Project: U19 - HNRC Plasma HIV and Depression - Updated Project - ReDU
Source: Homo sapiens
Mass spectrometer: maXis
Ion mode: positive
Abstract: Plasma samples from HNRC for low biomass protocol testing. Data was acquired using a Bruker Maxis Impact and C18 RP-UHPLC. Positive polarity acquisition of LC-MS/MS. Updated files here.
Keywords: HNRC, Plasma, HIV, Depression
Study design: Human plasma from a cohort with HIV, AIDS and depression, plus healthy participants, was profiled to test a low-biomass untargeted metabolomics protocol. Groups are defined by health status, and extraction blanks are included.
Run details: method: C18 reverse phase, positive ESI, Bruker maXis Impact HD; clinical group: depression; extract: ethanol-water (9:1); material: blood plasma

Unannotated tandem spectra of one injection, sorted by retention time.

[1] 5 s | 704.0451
Product m/z: 645.0168; 644.0082; 622.0412; 602.0219; 86.0985
norm. int.: 0.22; 1.00; 0.06; 0.16; 0.04

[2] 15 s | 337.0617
Product m/z: 337.0612; 279.0558; 261.0458; 247.0650; 235.0682; 233.0499; 221.0511; 221.0190; 217.0559; 204.0237; 203.0764; 182.0432; 178.0081; 175.0452; 160.0349; 146.0186; 138.0530; 132.0031
norm. int.: 1.00; 0.65; 0.14; 0.07; 0.09; 0.19; 0.12; 0.18; 0.09; 0.65; 0.29; 0.07; 0.32; 0.26; 0.11; 0.39; 0.14; 0.48

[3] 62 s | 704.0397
Product m/z: 645.0142; 644.0105; 602.0264; 427.9939
norm. int.: 0.14; 1.00; 0.15; 0.05

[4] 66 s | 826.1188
Product m/z: 624.0401; 623.0312; 622.0290; 205.0958; 189.0756; 188.0699; 146.0605
norm. int.: 0.03; 0.19; 1.00; 0.14; 0.05; 0.34; 0.03

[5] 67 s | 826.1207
Product m/z: 623.0308; 622.0291; 205.0970; 189.0721; 188.0709
norm. int.: 0.11; 1.00; 0.15; 0.06; 0.35

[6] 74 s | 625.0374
Product m/z: 623.0314; 622.0286; 558.0156; 540.0063; 477.9899; 475.9960; 455.9881; 393.9716
norm. int.: 0.19; 1.00; 0.04; 0.11; 0.05; 0.03; 0.02; 0.03

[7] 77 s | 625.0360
Product m/z: 623.0316; 622.0283; 558.0180; 540.0057; 477.9901; 475.9948; 455.9883; 393.9706
norm. int.: 0.19; 1.00; 0.04; 0.12; 0.04; 0.03; 0.03; 0.03

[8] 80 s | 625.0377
Product m/z: 623.0316; 622.0287; 558.0174; 540.0063; 477.9893; 475.9934; 455.9874; 393.9702
norm. int.: 0.20; 1.00; 0.04; 0.12; 0.05; 0.03; 0.02; 0.03

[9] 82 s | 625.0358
Product m/z: 623.0318; 622.0290; 558.0166; 540.0061; 477.9903; 475.9928; 455.9875; 393.9705
norm. int.: 0.19; 1.00; 0.04; 0.11; 0.04; 0.02; 0.02; 0.03

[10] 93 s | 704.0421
Product m/z: 685.9614; 645.0095; 644.0109; 622.0285; 602.0215; 518.0034
norm. int.: 0.06; 0.18; 1.00; 0.07; 0.10; 0.04

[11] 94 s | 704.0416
Product m/z: 645.0120; 644.0099; 602.0168; 84.0786
norm. int.: 0.13; 1.00; 0.11; 0.04

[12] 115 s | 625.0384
Product m/z: 623.0318; 622.0286; 558.0173; 540.0059; 477.9894; 475.9940; 455.9865; 393.9710
norm. int.: 0.19; 1.00; 0.03; 0.12; 0.05; 0.03; 0.02; 0.03

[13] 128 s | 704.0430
Product m/z: 646.0132; 645.0089; 644.0115; 602.0265; 582.0134
norm. int.: 0.05; 0.17; 1.00; 0.07; 0.04

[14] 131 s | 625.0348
Product m/z: 623.0317; 622.0287; 558.0165; 540.0057; 477.9890; 475.9947; 455.9875; 393.9709
norm. int.: 0.19; 1.00; 0.04; 0.12; 0.05; 0.03; 0.02; 0.03

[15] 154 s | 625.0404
Product m/z: 623.0321; 622.0289; 558.0172; 540.0064; 477.9902; 475.9934; 455.9882; 393.9709
norm. int.: 0.19; 1.00; 0.04; 0.12; 0.05; 0.03; 0.02; 0.03

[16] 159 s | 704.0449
Product m/z: 645.0173; 644.0128; 622.0246; 602.0248; 520.7888; 84.0802
norm. int.: 0.11; 1.00; 0.05; 0.10; 0.04; 0.11

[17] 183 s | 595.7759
Product m/z: 587.7722; 587.2690; 586.7712; 539.2617; 452.2230; 360.1569; 276.1333; 259.1079; 258.1159; 248.1385; 232.1167; 231.1142; 230.1285; 186.0924; 175.1179; 171.0746; 136.0752; 120.0794
norm. int.: 0.16; 0.36; 0.49; 0.23; 0.15; 0.25; 0.23; 0.29; 0.32; 0.62; 0.25; 1.00; 0.70; 0.27; 0.22; 0.24; 0.20; 0.25

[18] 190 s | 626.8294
Product m/z: 626.8264; 625.0345; 624.9874; 624.0333; 623.0309; 622.0327; 560.0199; 542.0096; 541.0071; 526.7711; 479.9920; 477.9903; 394.9709; 351.9571; 201.1227; 173.1288
norm. int.: 0.02; 0.13; 0.02; 1.00; 0.35; 0.05; 0.03; 0.07; 0.08; 0.02; 0.05; 0.02; 0.02; 0.04; 0.07; 0.10

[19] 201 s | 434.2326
Product m/z: 345.1725; 260.9971; 259.9982; 258.9968; 258.0012; 256.9985; 248.1592; 230.9997; 229.0052; 216.1011; 176.1096; 143.1157; 129.1024; 120.0807; 117.0678; 110.0715; 86.0972; 84.0819
norm. int.: 0.03; 0.06; 0.06; 0.72; 0.11; 1.00; 0.06; 0.06; 0.12; 0.03; 0.03; 0.03; 0.04; 0.10; 0.03; 0.03; 0.09; 0.05

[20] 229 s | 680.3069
Product m/z: 622.0276; 564.2972; 392.2139; 387.1507; 317.1169; 316.1137; 305.1838; 299.1400; 274.0915; 246.0809; 245.0763; 217.0820; 204.1331; 181.0601; 144.0643; 136.0764; 129.1029; 120.0802
norm. int.: 0.09; 0.09; 0.19; 0.27; 0.12; 0.73; 0.16; 0.08; 0.15; 0.13; 1.00; 0.72; 0.10; 0.09; 0.09; 0.11; 0.13; 0.23

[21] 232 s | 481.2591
Product m/z: 299.1044; 288.1321; 271.1766; 271.1116; 246.1097; 228.0984; 225.1017; 216.1007; 187.0888; 175.1178; 170.0606; 160.0947; 159.0908; 158.0914; 132.0819; 131.0691; 130.0654; 116.0697
norm. int.: 0.15; 0.12; 0.19; 0.11; 0.14; 0.11; 0.14; 0.23; 0.17; 0.41; 0.84; 0.14; 1.00; 0.25; 0.41; 0.11; 0.34; 0.13

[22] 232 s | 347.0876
Product m/z: 347.0829; 252.0596; 251.0563; 227.0602; 223.0579; 222.0557; 212.0739; 194.0589; 110.0737
norm. int.: 0.04; 0.16; 0.74; 0.07; 0.25; 1.00; 0.06; 0.08; 0.04

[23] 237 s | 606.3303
Product m/z: 606.3316; 550.2885; 549.7873; 437.2299; 324.1480; 306.1180; 296.1511; 271.1780; 252.1540; 251.1493; 234.1226; 223.1555; 178.1337; 175.1184; 166.0609; 159.0934; 110.0704; 86.0970
norm. int.: 0.26; 0.32; 0.31; 0.10; 0.14; 0.10; 0.29; 0.09; 0.12; 0.74; 0.42; 0.37; 0.19; 0.31; 1.00; 0.31; 0.69; 0.14

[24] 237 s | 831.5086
Product m/z: 831.5085; 685.4008; 644.0004; 573.3259; 572.3212; 554.2886; 544.3257; 470.3297; 459.2410; 362.1831; 324.2274; 260.1969; 249.0972; 242.1854; 221.1046; 212.1488; 183.1494; 120.0809
norm. int.: 1.00; 0.12; 0.07; 0.10; 0.24; 0.06; 0.08; 0.38; 0.07; 0.13; 0.09; 0.09; 0.06; 0.06; 0.05; 0.05; 0.18; 0.06

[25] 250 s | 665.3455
Product m/z: 622.0237; 621.3643; 472.2607; 435.2057; 434.2033; 425.2382; 417.1758; 389.1828; 326.1723; 280.1301; 276.1365; 270.1065; 269.1246; 263.1014; 213.0884; 212.1378; 169.1346; 155.0804
norm. int.: 0.10; 0.12; 0.12; 0.21; 1.00; 0.13; 0.14; 0.17; 0.32; 0.22; 0.09; 0.30; 0.38; 0.13; 0.12; 0.10; 0.09; 0.23

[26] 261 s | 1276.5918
Product m/z: 1276.5831; 1171.5190; 1170.5240; 1169.5161; 1049.9620; 1049.4606; 1048.9650; 1048.4678; 1047.9604; 472.1760; 471.1845; 457.2626; 429.2715; 345.1848; 344.1823; 215.1383; 187.1450; 175.1194
norm. int.: 0.25; 0.09; 0.19; 0.37; 0.10; 0.10; 0.20; 0.18; 0.23; 0.14; 0.21; 0.16; 0.08; 0.12; 1.00; 0.14; 0.08; 0.07

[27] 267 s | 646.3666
Product m/z: 644.0107; 559.3571; 490.1942; 413.2376; 347.1717; 335.0602; 334.0677; 333.0627; 300.1552; 260.1999; 237.1256; 227.1771; 212.1023; 147.1114; 136.0762; 131.0798; 129.1027; 86.0981
norm. int.: 0.05; 0.03; 0.02; 0.02; 0.03; 0.16; 0.29; 1.00; 0.03; 0.04; 0.05; 0.02; 0.03; 0.03; 0.10; 0.02; 0.03; 0.03

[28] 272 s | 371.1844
Product m/z: 307.9924; 298.9816; 277.0903; 252.0289; 177.0832; 176.0818; 149.0543; 148.0870; 148.0505; 136.0733; 119.0598
norm. int.: 0.03; 0.03; 0.03; 0.04; 0.10; 1.00; 0.06; 0.19; 0.43; 0.04; 0.03

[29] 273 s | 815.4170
Product m/z: 815.4176; 806.9110; 806.4110; 715.3916; 714.8907; 714.3890; 540.2427; 522.2304; 427.1581; 409.1474; 399.1625; 340.1257; 322.1145; 312.1302; 304.1033; 225.0981; 175.1182; 110.0710
norm. int.: 1.00; 0.14; 0.12; 0.08; 0.13; 0.16; 0.11; 0.16; 0.37; 0.20; 0.09; 0.48; 0.26; 0.09; 0.11; 0.20; 0.15; 0.37

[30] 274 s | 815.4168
Product m/z: 815.4166; 806.9088; 806.4136; 714.8864; 714.3849; 540.2422; 522.2332; 428.1613; 427.1580; 409.1475; 401.2877; 399.1645; 340.1264; 322.1150; 304.1024; 225.0987; 175.1196; 110.0716
norm. int.: 1.00; 0.11; 0.17; 0.12; 0.14; 0.16; 0.31; 0.13; 0.50; 0.21; 0.13; 0.13; 0.61; 0.38; 0.11; 0.30; 0.19; 0.53

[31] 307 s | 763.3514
Product m/z: 752.3433; 709.3234; 708.3204; 680.9766; 680.6484; 680.3096; 621.2917; 492.2448; 302.1473; 262.1520; 249.1245; 222.1337; 221.1293; 177.1039; 175.1181; 155.0809; 120.0817; 70.0643
norm. int.: 0.11; 0.08; 0.33; 0.13; 0.21; 0.08; 0.09; 0.08; 0.09; 0.21; 0.14; 0.18; 1.00; 0.08; 0.09; 0.24; 0.31; 0.08

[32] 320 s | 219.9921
Product m/z: 176.9859; 175.9837; 174.9920; 173.9869; 162.9772; 160.9809; 149.0146; 140.0100; 139.0158; 138.0091; 130.0430
norm. int.: 0.02; 0.44; 0.07; 1.00; 0.02; 0.05; 0.03; 0.03; 0.10; 0.10; 0.04

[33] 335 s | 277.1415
Product m/z: 250.8722; 220.0567; 219.0573; 203.0845; 202.0516; 201.0462; 183.0375; 173.0526; 84.9560
norm. int.: 0.03; 0.06; 0.54; 0.03; 0.07; 1.00; 0.04; 0.11; 0.04

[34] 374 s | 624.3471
Product m/z: 622.0290; 558.0176; 540.0062; 477.9897; 475.9940; 455.9874; 393.9702
norm. int.: 1.00; 0.04; 0.11; 0.04; 0.02; 0.02; 0.02

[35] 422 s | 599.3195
Product m/z: 427.2976; 341.2881; 340.2909; 339.2893; 317.0634; 265.2540; 261.0332; 163.1460; 155.0102; 135.1178; 123.1162; 121.1019; 111.0806; 109.0995; 109.0272; 98.9828; 97.1001
norm. int.: 0.02; 0.02; 0.26; 1.00; 0.03; 0.08; 0.05; 0.03; 0.13; 0.02; 0.02; 0.04; 0.03; 0.02; 0.02; 0.03; 0.02

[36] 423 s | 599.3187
Product m/z: 558.0131; 375.1375; 340.2942; 339.2899; 335.1919; 261.0352; 173.0196; 155.0124; 151.1489; 98.9838
norm. int.: 0.04; 0.11; 0.25; 1.00; 0.05; 0.05; 0.08; 0.10; 0.05; 0.11

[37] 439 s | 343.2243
Product m/z: 343.2207; 341.1784; 326.2480; 303.2302; 264.2009; 187.1130; 182.1180; 179.1062; 176.1433; 175.1480; 169.1028; 145.1037; 131.0873; 129.0715; 121.0998; 119.0870; 113.0578; 105.0331
norm. int.: 0.61; 0.57; 0.35; 0.90; 0.49; 0.37; 0.49; 0.54; 1.00; 0.52; 0.57; 0.33; 0.87; 0.35; 0.43; 0.49; 0.32; 0.69

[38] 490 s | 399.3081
Product m/z: 399.3088; 341.1689; 336.2203; 303.1847; 217.1095; 175.0159; 115.9625
norm. int.: 1.00; 0.11; 0.05; 0.05; 0.05; 0.08; 0.08

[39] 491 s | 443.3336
Product m/z: 443.3318; 441.2372; 405.3342; 389.3423; 125.0946
norm. int.: 1.00; 0.06; 0.04; 0.12; 0.04

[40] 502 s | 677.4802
Product m/z: 677.4808; 675.4174; 370.1862
norm. int.: 1.00; 0.03; 0.03

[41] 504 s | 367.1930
Product m/z: 367.1949; 331.2123; 313.2049; 151.0408; 119.0167; 98.9713; 93.0707
norm. int.: 1.00; 0.07; 0.13; 0.05; 0.05; 0.04; 0.05

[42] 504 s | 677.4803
Product m/z: 677.4805; 675.4412; 387.2391; 373.2089; 367.1966; 353.2666; 352.2334; 351.2292; 350.7600; 350.2593; 350.2208; 331.2138; 313.2766; 295.1888; 231.1415; 212.1321
norm. int.: 1.00; 0.05; 0.07; 0.05; 0.10; 0.90; 0.08; 0.18; 0.36; 0.92; 0.06; 0.18; 0.10; 0.06; 0.20; 0.08

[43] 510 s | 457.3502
Product m/z: 457.3493; 454.4081; 343.1970; 331.2198; 315.2277; 261.1338; 80.9480
norm. int.: 1.00; 0.02; 0.04; 0.02; 0.02; 0.02; 0.02

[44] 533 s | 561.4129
Product m/z: 561.4124; 559.3992; 559.1326; 558.3890; 544.4130; 543.4014; 396.2668; 339.2524; 337.2359; 301.2073; 281.1726; 209.0823
norm. int.: 1.00; 0.05; 0.02; 0.01; 0.01; 0.01; 0.01; 0.03; 0.02; 0.02; 0.02; 0.01

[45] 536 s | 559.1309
Product m/z: 559.1307; 557.3864; 358.0727; 357.0732; 356.0715; 355.0742; 339.2504; 301.0557; 300.0670; 287.0031; 286.0106; 283.0532; 281.1751; 281.0504; 225.0468; 224.0667; 223.0633; 73.0492
norm. int.: 1.00; 0.03; 0.03; 0.05; 0.04; 0.03; 0.04; 0.05; 0.03; 0.04; 0.03; 0.03; 0.04; 0.02; 0.04; 0.02; 0.05; 0.02

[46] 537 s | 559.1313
Product m/z: 559.1322; 557.3879; 358.0692; 357.0688; 339.2487; 300.0681; 287.0088; 285.0071; 282.1761; 281.1713; 267.0025; 223.0610; 145.1010; 82.9448
norm. int.: 1.00; 0.06; 0.04; 0.06; 0.08; 0.04; 0.06; 0.04; 0.05; 0.06; 0.04; 0.05; 0.04; 0.07

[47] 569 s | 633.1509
Product m/z: 633.1492; 631.4584; 373.0954; 371.0966; 361.0306; 359.0648; 358.0681; 357.0693; 356.0693; 355.0721; 301.0584; 299.0617; 285.0107; 282.0488; 227.0403; 225.0472; 224.0622; 223.0626
norm. int.: 1.00; 0.02; 0.03; 0.02; 0.02; 0.02; 0.03; 0.13; 0.03; 0.07; 0.03; 0.02; 0.05; 0.02; 0.02; 0.02; 0.03; 0.05

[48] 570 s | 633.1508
Product m/z: 633.1503; 373.1014; 361.0287; 358.0695; 357.0682; 356.0701; 355.0650; 301.0608; 299.0634; 288.0014; 287.0024; 286.0083; 283.0485; 268.9970; 226.0583; 225.0475; 224.0651; 223.0646
norm. int.: 1.00; 0.02; 0.02; 0.04; 0.09; 0.07; 0.03; 0.04; 0.03; 0.02; 0.02; 0.03; 0.04; 0.02; 0.02; 0.04; 0.02; 0.06

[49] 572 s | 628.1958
Product m/z: 625.0380; 429.0921; 371.1000; 359.0284; 357.0699; 356.0720; 355.0693; 301.0697; 300.0616; 299.0630; 297.0836; 285.0126; 281.0486; 266.9985; 225.0450; 224.0621; 223.0627; 73.0475
norm. int.: 0.10; 0.12; 0.19; 0.11; 0.18; 0.35; 1.00; 0.09; 0.12; 0.39; 0.09; 0.26; 0.13; 0.12; 0.15; 0.08; 0.44; 0.08

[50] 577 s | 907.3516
Product m/z: 907.3528; 903.3912; 887.3730; 886.3646; 786.3084; 690.2601; 119.0865
norm. int.: 1.00; 0.01; 0.02; 0.01; 0.01; 0.01; 0.01

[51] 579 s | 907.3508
Product m/z: 907.3505; 907.2516
norm. int.: 1.00; 0.05

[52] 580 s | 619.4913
Product m/z: 619.4897; 617.4726; 558.0178; 541.0101; 540.0060; 477.9901; 475.9941; 457.9862; 455.9884; 415.9731; 413.9757; 393.9698; 353.9578; 351.9618; 339.2516; 337.2346; 331.9527; 290.9244
norm. int.: 0.16; 0.17; 0.32; 0.07; 1.00; 0.39; 0.23; 0.07; 0.15; 0.13; 0.13; 0.20; 0.05; 0.07; 0.08; 0.06; 0.14; 0.05

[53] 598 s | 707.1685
Product m/z: 707.1670; 431.0867; 373.0990; 372.1064; 361.0278; 358.0704; 357.0685; 356.0724; 355.0730; 301.0618; 300.0633; 299.0615; 287.0096; 285.0084; 281.0491; 225.0545; 224.0641; 223.0622
norm. int.: 1.00; 0.06; 0.03; 0.02; 0.06; 0.04; 0.10; 0.06; 0.06; 0.02; 0.02; 0.03; 0.02; 0.03; 0.03; 0.04; 0.02; 0.04

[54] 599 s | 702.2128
Product m/z: 431.0870; 429.0889; 371.1017; 360.0297; 359.0305; 357.0682; 356.0699; 355.0696; 341.0190; 300.0645; 299.0623; 297.0820; 285.0112; 281.0523; 266.9986; 225.0422; 224.0656; 223.0631
norm. int.: 0.11; 0.34; 0.29; 0.12; 0.38; 0.32; 0.42; 1.00; 0.21; 0.13; 0.58; 0.13; 0.30; 0.13; 0.11; 0.19; 0.14; 0.46

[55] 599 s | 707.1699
Product m/z: 707.1692; 431.0859; 429.0862; 373.1006; 371.1005; 361.0281; 359.0318; 358.0676; 357.0705; 356.0702; 355.0709; 301.0613; 300.0639; 299.0630; 285.0078; 225.0626; 224.0644; 223.0624
norm. int.: 1.00; 0.03; 0.02; 0.05; 0.02; 0.05; 0.03; 0.04; 0.07; 0.07; 0.09; 0.03; 0.02; 0.02; 0.02; 0.04; 0.02; 0.05

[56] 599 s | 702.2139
Product m/z: 429.0886; 371.1022; 361.0284; 360.0293; 359.0284; 357.0649; 356.0704; 355.0708; 341.0197; 300.0609; 299.0620; 297.0813; 286.0117; 285.0097; 281.0524; 225.0439; 224.0635; 223.0631
norm. int.: 0.20; 0.21; 0.10; 0.14; 0.35; 0.14; 0.31; 1.00; 0.11; 0.13; 0.33; 0.09; 0.11; 0.27; 0.17; 0.10; 0.08; 0.36

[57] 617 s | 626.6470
Product m/z: 625.0364; 624.0323; 623.0309; 622.0306; 559.0205; 542.0076; 541.0117; 540.0047; 479.9920; 478.9966; 477.9891; 476.9919; 414.9790; 394.9884; 393.9729; 331.9574; 299.0612; 190.9019
norm. int.: 0.09; 0.91; 1.00; 0.07; 0.04; 0.08; 0.12; 0.04; 0.05; 0.08; 0.05; 0.04; 0.04; 0.04; 0.05; 0.03; 0.03; 0.08

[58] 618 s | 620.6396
Product m/z: 559.0201; 558.0186; 541.0095; 540.0060; 478.9845; 477.9897; 475.9937; 457.9846; 455.9883; 415.9725; 413.9769; 395.9687; 393.9718; 353.9561; 351.9578; 333.9488; 331.9551; 289.9434
norm. int.: 0.04; 0.33; 0.10; 1.00; 0.05; 0.36; 0.17; 0.05; 0.20; 0.16; 0.13; 0.05; 0.21; 0.05; 0.07; 0.04; 0.12; 0.07

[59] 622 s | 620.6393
Product m/z: 558.0176; 541.0103; 540.0056; 478.9810; 477.9902; 475.9942; 457.9829; 455.9876; 415.9716; 413.9767; 393.9711; 373.9619; 353.9564; 351.9592; 331.9553; 329.9573; 289.9429; 269.9371
norm. int.: 0.32; 0.13; 1.00; 0.04; 0.43; 0.19; 0.06; 0.19; 0.14; 0.14; 0.23; 0.04; 0.05; 0.07; 0.11; 0.05; 0.08; 0.05

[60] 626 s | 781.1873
Product m/z: 781.1876; 373.0990; 371.1007; 361.0252; 360.0305; 359.0283; 358.0684; 357.0683; 356.0706; 355.0714; 301.0583; 300.0664; 299.0616; 285.0090; 284.8171; 283.0504; 223.0646; 149.0448
norm. int.: 1.00; 0.07; 0.05; 0.07; 0.03; 0.03; 0.03; 0.12; 0.08; 0.11; 0.04; 0.05; 0.08; 0.03; 0.03; 0.03; 0.03; 0.03
